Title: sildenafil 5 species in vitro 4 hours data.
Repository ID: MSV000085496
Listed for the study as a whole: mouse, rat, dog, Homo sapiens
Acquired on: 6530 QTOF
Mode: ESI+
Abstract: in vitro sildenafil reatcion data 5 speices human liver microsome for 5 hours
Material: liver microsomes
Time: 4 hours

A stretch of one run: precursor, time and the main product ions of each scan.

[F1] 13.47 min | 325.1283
110.9702 = 15
113.0583 = 52
113.0943 = 12
122.9391 = 17
124.9606 = 6
132.8985 = 31
172.9451 = 8
179.1182 = 17
202.9113 = 100
206.9359 = 25
219.8110 = 40
220.8737 = 23
220.9199 = 31
223.1367 = 15
244.8772 = 20
262.8819 = 17
281.2895 = 4

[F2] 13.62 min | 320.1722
100.0449 = 45
115.9522 = 11
124.0075 = 5
125.0608 = 100
126.9830 = 5
133.0123 = 43
137.0256 = 5
138.0490 = 51
158.9119 = 46
158.9744 = 9
168.8992 = 13
174.9547 = 5
181.2187 = 6
186.9139 = 10
198.8515 = 6
202.9037 = 62
211.9188 = 7
229.0498 = 28
236.8260 = 12
238.8052 = 7
238.8881 = 8
246.3030 = 5
310.7188 = 6

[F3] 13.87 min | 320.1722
100.0469 = 100
100.1259 = 20
100.8921 = 7
100.9111 = 5
125.0594 = 24
148.1653 = 10
164.9287 = 25
164.9811 = 9
181.0293 = 55
181.2033 = 5
186.8997 = 5
186.9600 = 10
186.9955 = 6
192.1441 = 5
198.9301 = 58
198.9784 = 7
215.8578 = 5
215.9672 = 5
216.8739 = 9
224.8841 = 23
256.9757 = 13

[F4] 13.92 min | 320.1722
100.0470 = 100
101.0488 = 27
101.8713 = 5
101.8999 = 3
103.0478 = 3
103.9577 = 34
105.1391 = 3
113.0181 = 8
113.0812 = 2
123.1438 = 3
125.0158 = 13
132.9070 = 9
141.0424 = 3
142.8274 = 3
151.0985 = 3
158.9145 = 4
158.9886 = 2
163.1161 = 3
172.9302 = 13
183.9369 = 7
194.8874 = 6
198.9183 = 6
203.0020 = 2
218.0372 = 3
229.9890 = 2
257.2931 = 3
305.0240 = 2
312.2343 = 2

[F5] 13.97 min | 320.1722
100.0501 = 43
101.0625 = 69
112.9199 = 44
118.0129 = 7
143.0336 = 57
143.0943 = 7
153.9183 = 27
172.9343 = 27
180.9417 = 37
180.9788 = 10
182.9079 = 40
197.0824 = 24
212.9451 = 5
215.0218 = 36
215.8705 = 10
220.9223 = 100
221.0911 = 5
228.8842 = 12
238.8582 = 4
256.8291 = 50
275.7009 = 5
314.3214 = 4

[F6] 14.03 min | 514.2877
101.0436 = 100
103.9505 = 5
117.0536 = 53
137.0640 = 21
140.0673 = 66
152.1561 = 6
230.2419 = 5
254.9163 = 7
262.8421 = 6
280.8518 = 8
294.1123 = 23
395.6511 = 5
403.1555 = 9
434.6917 = 5
487.2118 = 29
509.2411 = 5

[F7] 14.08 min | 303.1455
100.0479 = 100
107.0473 = 23
107.9715 = 15
107.9954 = 16
112.9696 = 26
112.9915 = 29
120.9928 = 16
123.0501 = 6
123.8615 = 8
126.9808 = 60
136.8790 = 24
136.9077 = 11
142.9300 = 5
157.0252 = 12
226.8567 = 7
245.9257 = 5
289.0305 = 7

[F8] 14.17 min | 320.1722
100.0486 = 100
101.0652 = 9
105.0687 = 12
108.9527 = 4
114.9983 = 7
118.0903 = 56
121.9572 = 5
125.0546 = 23
140.9090 = 39
159.8978 = 26
164.0291 = 5
181.0993 = 5
181.9983 = 9
198.9255 = 9
202.9071 = 37
203.9425 = 8
220.9176 = 17
232.8960 = 4
299.2734 = 8

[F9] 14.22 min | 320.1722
100.0491 = 100
100.9291 = 10
101.0483 = 42
105.0047 = 81
109.0992 = 6
119.8544 = 6
120.0396 = 6
122.9442 = 6
124.9120 = 12
126.0574 = 14
131.0797 = 52
140.9536 = 30
146.8702 = 6
157.0636 = 89
159.9192 = 52
162.8156 = 6
177.8133 = 6
182.9146 = 21
184.8951 = 22
191.1616 = 5
202.9108 = 43
205.0257 = 8
209.8719 = 6
214.8540 = 14
220.9145 = 8
242.9914 = 6
244.8892 = 23
271.9591 = 7

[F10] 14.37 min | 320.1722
100.0481 = 100
100.9273 = 6
100.9550 = 8
101.0497 = 12
114.1032 = 5
131.1254 = 4
132.1309 = 5
142.9058 = 35
162.8947 = 4
164.0994 = 42
174.8863 = 5
178.8466 = 4
184.8999 = 7
187.8642 = 17
188.9056 = 17
202.9082 = 79
203.0940 = 5
210.1537 = 6
234.9199 = 5
301.7241 = 6

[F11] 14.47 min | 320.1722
100.0436 = 40
104.9452 = 6
105.0668 = 26
123.0806 = 12
126.0602 = 20
128.1662 = 6
128.8795 = 8
128.9115 = 5
168.9350 = 13
171.0735 = 14
172.8565 = 15
182.9328 = 32
183.0033 = 7
188.8676 = 26
191.1284 = 6
202.9075 = 100
215.8705 = 6
218.1055 = 26
220.9254 = 16
246.1147 = 28
246.3029 = 6
248.1383 = 15
259.7235 = 6
271.8065 = 5
274.0420 = 6

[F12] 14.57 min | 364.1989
100.0537 = 32
100.0969 = 7
100.9533 = 8
117.0688 = 22
117.8709 = 5
120.0794 = 14
128.0447 = 39
137.0169 = 20
143.0814 = 12
156.8892 = 14
157.1041 = 31
176.0257 = 7
176.9594 = 8
188.9061 = 100
189.0737 = 7
198.0173 = 10
211.8771 = 7
211.9181 = 6
214.0827 = 6
214.8791 = 11
218.7475 = 7
232.8727 = 31
255.9272 = 8
257.0197 = 5
268.8155 = 6
271.9305 = 6
292.1945 = 6
361.9562 = 12

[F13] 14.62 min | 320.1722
100.0489 = 100
101.0467 = 35
101.0987 = 4
101.1292 = 6
109.9779 = 4
110.0250 = 5
110.1167 = 6
114.9498 = 40
115.0451 = 25
152.9033 = 16
173.0742 = 18
180.1953 = 4
184.9307 = 20
196.0135 = 4
198.9227 = 4
202.9173 = 58
203.0404 = 5
212.8629 = 25
220.9138 = 7
265.7625 = 7
273.8174 = 4
279.6979 = 4
292.2188 = 4
308.0028 = 5

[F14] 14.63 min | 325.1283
100.0787 = 10
110.0923 = 14
114.9448 = 13
118.9341 = 4
121.9433 = 4
122.9492 = 11
128.8694 = 24
184.9007 = 23
186.9097 = 10
194.8751 = 26
194.9644 = 6
197.8945 = 29
202.9076 = 100
203.0792 = 5
203.1098 = 6
209.2439 = 4
250.2990 = 4
263.8405 = 4
280.8690 = 26
280.9272 = 6
291.1091 = 4
302.1013 = 4
312.1028 = 4

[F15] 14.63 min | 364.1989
100.0475 = 44
100.8917 = 5
111.0266 = 27
121.0827 = 36
136.0612 = 32
152.9055 = 100
175.9707 = 5
182.8020 = 5
198.9822 = 41
199.0291 = 9
232.8665 = 25
242.8930 = 17
258.8647 = 12
295.1758 = 12
302.8528 = 40

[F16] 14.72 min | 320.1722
100.0506 = 100
135.0038 = 21
138.9630 = 59
143.9378 = 44
143.9819 = 7
144.0821 = 5
144.9722 = 29
158.9149 = 46
159.0797 = 18
181.8512 = 6
182.9160 = 11
190.9263 = 24
199.0288 = 5
202.9122 = 7
202.9390 = 5
203.0336 = 12
210.2603 = 21
214.8618 = 26
214.9421 = 7
220.9204 = 20
221.1924 = 24
223.2157 = 4
223.9347 = 4
239.7951 = 5
265.7736 = 14
299.3713 = 5

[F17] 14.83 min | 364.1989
100.0445 = 100
100.1123 = 6
101.0930 = 5
114.0602 = 14
123.0785 = 10
130.9616 = 5
147.1133 = 6
151.9022 = 9
169.0013 = 25
169.1654 = 5
171.1163 = 35
171.1571 = 8
171.8978 = 5
192.8689 = 21
195.9195 = 52
196.9075 = 15
196.9361 = 11
201.8982 = 5
214.8527 = 32
232.8742 = 33
246.7883 = 8
264.1454 = 8
269.7786 = 14
278.1762 = 5
287.8464 = 5
326.1714 = 6
347.7441 = 5

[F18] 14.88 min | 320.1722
100.0466 = 29
110.9705 = 23
112.9781 = 18
120.1054 = 7
125.0167 = 6
125.0596 = 43
130.8937 = 18
140.9534 = 20
142.1645 = 5
143.8280 = 6
183.0962 = 11
194.1013 = 7
198.9419 = 22
202.9048 = 100
202.9425 = 20
215.0470 = 5
221.0077 = 12
221.0365 = 8
221.2274 = 5
224.9971 = 42
261.9603 = 7

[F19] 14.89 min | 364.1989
116.9475 = 27
121.1036 = 53
140.1307 = 10
148.1031 = 5
176.9745 = 20
184.9445 = 19
187.8358 = 25
214.8570 = 21
215.8468 = 8
215.8770 = 6
221.1492 = 5
221.2528 = 13
230.8747 = 31
230.9360 = 5
232.8644 = 100
232.9411 = 10
232.9819 = 10
238.7300 = 5
254.8591 = 45
285.2187 = 5
310.3174 = 9
326.8310 = 7

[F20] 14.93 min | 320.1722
100.0486 = 100
100.1090 = 27
111.0861 = 7
112.8965 = 20
115.0772 = 7
125.0629 = 6
130.8890 = 14
144.9182 = 5
145.1710 = 2
171.1593 = 3
174.7894 = 2
174.9075 = 9
176.0842 = 3
184.8838 = 14
186.8675 = 12
202.9137 = 8
207.8427 = 4
209.8740 = 6
214.1581 = 2
215.7526 = 6
224.9813 = 4
232.2078 = 2
245.1005 = 2
245.9986 = 4
315.1976 = 3

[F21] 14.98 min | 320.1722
100.0482 = 36
105.0306 = 100
105.0646 = 31
105.1035 = 28
109.0656 = 64
114.9772 = 31
118.9184 = 58
125.0657 = 91
131.9910 = 15
145.0379 = 26
161.1980 = 14
168.9601 = 63
172.0366 = 17
176.9579 = 22
177.0286 = 31
188.9518 = 14
198.9395 = 70
200.9243 = 60
202.9082 = 25
216.9062 = 17
218.7904 = 17
220.9150 = 26
231.8590 = 69
250.2805 = 17
257.8305 = 47

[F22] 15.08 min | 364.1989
109.0992 = 9
109.8881 = 10
139.0759 = 5
142.1089 = 100
169.0414 = 42
171.0192 = 7
172.8560 = 10
172.9325 = 5
188.1815 = 6
188.9070 = 21
206.8292 = 15
206.8810 = 4
214.8860 = 10
228.8801 = 13
232.8716 = 5
250.8155 = 4
259.3085 = 6
260.9117 = 11
264.8437 = 7
274.8413 = 6
274.9410 = 5
289.7643 = 5
292.8394 = 10

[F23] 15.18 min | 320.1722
100.0505 = 85
107.0842 = 47
113.8404 = 8
115.9265 = 5
131.0845 = 28
133.0984 = 18
133.9052 = 5
137.0768 = 9
140.9537 = 12
142.0215 = 27
154.0867 = 27
171.0719 = 12
184.8958 = 100
186.9147 = 19
192.7961 = 6
200.9406 = 18
202.9052 = 63
215.0638 = 5
231.8783 = 6
253.3163 = 5
262.0921 = 5
274.1727 = 5

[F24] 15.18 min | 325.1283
105.0688 = 52
119.0088 = 26
119.0374 = 10
128.8671 = 17
129.0231 = 13
129.0659 = 37
141.0708 = 100
150.8960 = 66
160.9165 = 55
176.8915 = 64
180.8118 = 10
202.8916 = 11
219.8805 = 15
250.8608 = 9
254.9209 = 9
259.0413 = 9
273.0837 = 9
275.1974 = 9
292.1457 = 17

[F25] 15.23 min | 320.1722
100.0470 = 100
101.0509 = 20
101.0853 = 11
107.0901 = 18
109.0992 = 16
111.0454 = 40
118.9168 = 18
120.9904 = 47
127.0356 = 22
140.9529 = 36
150.9017 = 57
150.9524 = 7
175.8636 = 32
183.8561 = 21
185.0145 = 9
191.0987 = 7
202.9052 = 13
213.2632 = 7
220.9186 = 33
234.1046 = 8
249.0146 = 7
284.9703 = 14
286.9147 = 6
318.0936 = 23

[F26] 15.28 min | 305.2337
102.0542 = 24
105.0285 = 28
108.0906 = 30
108.1476 = 5
109.1000 = 28
109.1269 = 8
119.1475 = 5
145.0038 = 42
145.0540 = 4
145.1097 = 5
146.0381 = 18
159.1153 = 32
161.8286 = 26
162.9043 = 9
163.0719 = 45
163.1611 = 5
172.9365 = 11
173.1306 = 22
186.9168 = 42
189.0373 = 29
202.9149 = 9
203.0301 = 13
207.1054 = 9
210.0068 = 100
210.1790 = 4
215.8634 = 7
217.0530 = 12
246.1580 = 5

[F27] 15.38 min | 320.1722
100.0483 = 100
100.1055 = 4
101.0464 = 8
107.0856 = 23
109.0262 = 20
111.0783 = 9
116.0713 = 4
117.0169 = 16
118.0814 = 14
119.8696 = 38
120.9507 = 5
121.1255 = 3
124.8682 = 3
129.8732 = 9
136.9913 = 16
148.0742 = 4
152.9752 = 48
153.1246 = 4
155.0290 = 9
160.9837 = 32
180.1033 = 7
182.9264 = 13
183.0764 = 12
186.9175 = 15
192.0598 = 15
197.1417 = 4
205.0789 = 6
220.9134 = 24

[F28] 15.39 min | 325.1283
101.0251 = 39
105.0358 = 100
105.0699 = 58
109.0632 = 69
110.0697 = 49
112.8974 = 16
120.0991 = 9
121.0670 = 10
128.8671 = 55
164.8673 = 9
165.1527 = 16
192.8835 = 29
200.8179 = 9
200.9323 = 38
200.9867 = 10
202.9105 = 28
206.0927 = 9
220.9250 = 34
242.8205 = 9
249.9730 = 10
250.8441 = 9
253.0516 = 29
291.1492 = 85
320.6681 = 11

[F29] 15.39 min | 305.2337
107.0948 = 10
119.0888 = 63
119.1456 = 8
120.0550 = 100
128.9464 = 7
129.9938 = 25
133.0666 = 8
133.1081 = 8
135.0350 = 29
135.1153 = 48
136.8368 = 5
152.9055 = 6
174.0623 = 11
174.1018 = 6
179.8842 = 11
184.8925 = 10
186.0687 = 15
186.9095 = 8
189.0707 = 26
189.2431 = 5
202.0240 = 51
202.9033 = 15
203.0156 = 9
217.0556 = 14
225.0842 = 13
277.7886 = 36
286.1831 = 5
295.9935 = 5

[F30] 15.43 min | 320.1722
100.0471 = 100
100.1276 = 6
101.0594 = 39
113.9721 = 37
129.0881 = 3
142.9683 = 16
158.9191 = 15
168.9161 = 6
176.8700 = 5
182.0755 = 7
195.8744 = 13
198.9326 = 41
202.9009 = 11
203.2426 = 4
213.8754 = 5
224.0597 = 13
244.8494 = 4
281.0111 = 3
287.0117 = 3
291.8601 = 4
294.2014 = 8

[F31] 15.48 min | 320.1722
100.0466 = 100
100.0942 = 12
100.9271 = 4
101.0478 = 53
120.0897 = 9
127.9591 = 5
129.0706 = 14
131.8840 = 17
140.9688 = 22
141.0101 = 5
158.1454 = 5
165.9064 = 18
165.9552 = 5
168.9078 = 30
182.9114 = 18
192.9572 = 39
201.1354 = 6
201.1582 = 6
202.9043 = 30
210.1143 = 6
225.1872 = 4
229.1333 = 4
229.1736 = 5

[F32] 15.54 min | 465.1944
100.0180 = 10
164.0867 = 34
190.8451 = 7
211.0646 = 28
255.1092 = 45
256.0928 = 21
262.0165 = 13
278.7928 = 9
283.1199 = 100
283.9998 = 9
284.1244 = 53
285.2479 = 12
288.7824 = 24
297.1309 = 31
299.1129 = 11
302.8266 = 11
304.7812 = 15
305.1701 = 8
310.1504 = 7
311.1502 = 21
312.1626 = 71
313.1561 = 37
314.1566 = 20
315.1596 = 8
326.1539 = 31
339.0783 = 7
346.8502 = 13
361.1290 = 7

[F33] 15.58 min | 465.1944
146.0214 = 8
176.1136 = 14
210.1004 = 15
222.0156 = 5
239.0803 = 14
239.1178 = 12
253.0762 = 12
254.0746 = 83
254.1158 = 47
255.1183 = 25
256.8008 = 14
267.1416 = 24
270.1143 = 7
282.1158 = 13
283.1239 = 100
284.1266 = 33
285.1246 = 15
286.8066 = 7
298.1494 = 8
299.1181 = 24
300.1442 = 11
311.1556 = 11
312.1575 = 79
313.1853 = 17
326.1653 = 14
326.8790 = 6
347.7762 = 9
384.8277 = 44

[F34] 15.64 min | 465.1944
176.0917 = 30
205.0830 = 24
212.0655 = 22
242.0896 = 25
254.0792 = 53
257.1197 = 20
279.0941 = 35
282.1105 = 21
283.1162 = 49
283.3392 = 8
284.1178 = 100
285.1284 = 24
289.0622 = 26
289.1297 = 7
298.1318 = 23
299.1193 = 22
299.1926 = 14
300.7981 = 21
311.1539 = 39
312.1617 = 61
313.1510 = 30
318.9149 = 22
319.1712 = 8
320.7918 = 8
331.0836 = 12
332.0805 = 24
365.0931 = 18
404.4795 = 7

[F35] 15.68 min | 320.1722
100.0470 = 100
101.0501 = 28
101.0761 = 7
107.0503 = 11
111.0371 = 6
111.8579 = 3
116.0377 = 4
120.9140 = 6
125.0593 = 15
129.1331 = 21
139.1299 = 4
187.0367 = 4
188.9742 = 3
202.9167 = 76
203.0101 = 9
203.0333 = 4
211.8378 = 27
274.8348 = 11
275.0406 = 4
281.1918 = 3

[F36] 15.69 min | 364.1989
100.0455 = 100
132.8980 = 6
132.9847 = 5
136.0996 = 14
156.8926 = 13
279.2386 = 5
284.7664 = 15
303.0377 = 6

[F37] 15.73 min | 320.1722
100.0489 = 100
101.0576 = 43
119.0850 = 7
120.9555 = 57
125.0581 = 77
125.0962 = 12
126.0646 = 52
128.9499 = 9
129.0722 = 59
130.9228 = 18
130.9518 = 7
136.9910 = 8
146.9292 = 19
150.8385 = 8
162.8997 = 48
172.9335 = 40
173.8951 = 5
176.0425 = 5
184.9003 = 12
198.9266 = 9
202.9048 = 74
224.8523 = 5
256.1288 = 5
259.8527 = 5
298.7378 = 7
299.8156 = 5

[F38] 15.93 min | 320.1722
100.0484 = 100
100.1284 = 2
100.8673 = 5
101.0490 = 15
101.0803 = 4
103.0188 = 2
113.1166 = 18
118.0843 = 13
118.1436 = 3
120.9567 = 18
125.0621 = 8
136.0840 = 8
141.9549 = 3
141.9869 = 3
147.0147 = 13
171.0607 = 9
180.9069 = 12
180.9546 = 3
182.9313 = 10
198.9223 = 9
198.9695 = 4
202.9074 = 63
203.0797 = 2
244.8881 = 19
274.7571 = 21

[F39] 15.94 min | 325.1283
104.0508 = 5
123.0804 = 19
135.1157 = 5
139.0425 = 23
142.0827 = 19
149.9947 = 5
159.0248 = 11
176.8853 = 24
177.1508 = 8
188.0710 = 27
190.8901 = 11
202.9031 = 100
207.0923 = 5
220.9205 = 13
220.9389 = 11
242.8294 = 4
242.8651 = 5
262.8770 = 15
313.9273 = 5

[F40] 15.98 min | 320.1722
100.0515 = 100
100.9875 = 7
103.9602 = 23
117.9428 = 19
117.9752 = 4
120.8807 = 30
123.0848 = 10
125.0576 = 55
125.1195 = 8
126.9514 = 10
129.0091 = 3
134.9284 = 4
145.1299 = 4
147.0490 = 35
151.0546 = 18
171.0282 = 3
172.0829 = 32
172.1209 = 9
190.9954 = 4
202.9027 = 19
220.9240 = 11
222.8569 = 7
257.8361 = 8
295.0700 = 3
295.8655 = 4
303.7874 = 4

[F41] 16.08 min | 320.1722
100.0471 = 100
100.1286 = 8
102.9766 = 39
104.1403 = 7
105.0713 = 10
118.9142 = 4
120.9536 = 5
125.0513 = 38
129.0752 = 4
131.9607 = 11
135.9635 = 23
140.9527 = 24
183.0266 = 4
184.8976 = 39
184.9989 = 4
188.9179 = 8
202.9142 = 18
211.9177 = 12
220.9050 = 12
306.6857 = 4

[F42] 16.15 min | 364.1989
109.0575 = 79
116.9991 = 75
120.0844 = 85
131.0493 = 29
133.0754 = 73
177.0632 = 48
206.8206 = 45
214.8632 = 90
220.9171 = 61
233.0810 = 9
244.9342 = 48
246.9128 = 100
248.8855 = 15
267.0576 = 11
289.0235 = 58
310.1052 = 10
343.7526 = 9

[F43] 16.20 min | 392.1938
100.0502 = 100
121.0595 = 16
122.0751 = 5
138.0771 = 4
175.0739 = 31
175.1097 = 9
223.0733 = 25
237.1279 = 7
292.8409 = 21
300.8578 = 11
302.9701 = 23
303.0174 = 8
309.1560 = 5
327.2187 = 3

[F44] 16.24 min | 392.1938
100.0462 = 19
107.0569 = 3
153.0729 = 19
163.1080 = 8
163.1465 = 3
173.0407 = 23
190.9608 = 5
202.8594 = 11
214.8558 = 4
215.8647 = 3
216.9231 = 5
227.1116 = 11
229.0454 = 11
232.7926 = 2
254.8524 = 12
255.1485 = 17
255.8380 = 5
256.8468 = 3
259.0505 = 2
260.9105 = 6
274.8467 = 9
291.7932 = 2
296.8811 = 4
359.0203 = 100
359.2407 = 23
359.3254 = 6
359.4014 = 7
359.9519 = 3

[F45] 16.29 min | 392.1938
100.0514 = 53
100.1222 = 13
100.1353 = 10
101.9004 = 4
101.9756 = 4
105.0736 = 30
112.9930 = 25
121.0570 = 100
128.8952 = 13
150.9862 = 20
151.0230 = 12
157.1607 = 5
190.8369 = 18
200.9357 = 27
216.9249 = 15
218.0740 = 15
232.9847 = 7
234.9287 = 5
236.1140 = 11
262.2482 = 4
268.0930 = 5
271.9686 = 4
292.8507 = 17
308.9370 = 5
320.8522 = 5
328.2845 = 5
328.7392 = 9
365.2510 = 5

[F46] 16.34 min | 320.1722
100.0501 = 100
113.0228 = 36
118.0876 = 14
152.0513 = 7
154.9289 = 7
156.0968 = 8
157.0316 = 4
174.0953 = 8
191.0774 = 14
194.0928 = 4
198.0773 = 4
198.1162 = 3
200.9241 = 12
200.9842 = 3
202.9047 = 19
229.0585 = 19
229.2600 = 4
256.8351 = 4
262.7862 = 4
274.8593 = 4
275.9677 = 4
289.7433 = 5

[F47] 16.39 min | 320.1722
100.0480 = 100
101.0509 = 25
108.0411 = 13
116.9737 = 18
116.9953 = 16
120.9891 = 14
121.0282 = 10
122.0961 = 5
125.0602 = 48
149.0600 = 10
150.9721 = 9
163.0856 = 53
163.1737 = 6
200.9285 = 55
202.9144 = 27
222.1321 = 32
231.9484 = 11
242.9275 = 5
249.2068 = 7
277.0412 = 5
291.8307 = 4

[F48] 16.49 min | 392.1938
100.0469 = 100
100.1010 = 10
100.1182 = 6
102.0469 = 7
113.8587 = 5
115.0337 = 19
130.9419 = 4
133.0512 = 6
141.0215 = 5
142.9239 = 6
190.0940 = 30
190.1577 = 4
195.0084 = 23
212.8575 = 4
220.1737 = 5
228.8910 = 4
229.9809 = 6
232.8833 = 13
232.9269 = 4
234.2725 = 3
248.8294 = 4
272.9986 = 5
307.1413 = 18
334.8951 = 3
338.3061 = 4

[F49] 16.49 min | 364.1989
100.0507 = 100
103.9529 = 35
121.9633 = 4
129.0475 = 27
136.0547 = 20
161.1009 = 9
168.0579 = 8
172.8598 = 4
198.7627 = 6
202.9018 = 13
232.8732 = 24
232.9221 = 6
233.0037 = 5
233.0421 = 23
269.9897 = 4
274.8476 = 21
274.8943 = 8
277.1203 = 7
292.9503 = 17
295.2258 = 4
319.7866 = 4

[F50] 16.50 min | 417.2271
120.0847 = 20
124.0528 = 14
124.0867 = 13
145.1052 = 100
145.1880 = 15
148.0382 = 31
178.0921 = 6
181.0107 = 6
183.8871 = 7
184.0330 = 29
184.0920 = 8
217.0974 = 33
217.1460 = 10
224.7835 = 6
233.0547 = 6
279.9756 = 6
327.7196 = 23
327.8276 = 19
327.8673 = 9
333.0973 = 6
351.0185 = 6
394.1163 = 13
401.1699 = 6
401.3190 = 6

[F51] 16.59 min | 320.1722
100.0497 = 100
100.9342 = 12
100.9562 = 7
107.0907 = 5
126.0699 = 11
139.9319 = 14
145.8929 = 26
145.9505 = 5
150.9143 = 5
158.8917 = 19
158.9309 = 5
180.9749 = 43
181.0261 = 6
184.9070 = 26
188.9087 = 5
200.9270 = 12
202.9071 = 32
207.9391 = 26
220.9212 = 32
243.1964 = 18
244.2153 = 12
257.1468 = 5
291.2083 = 4
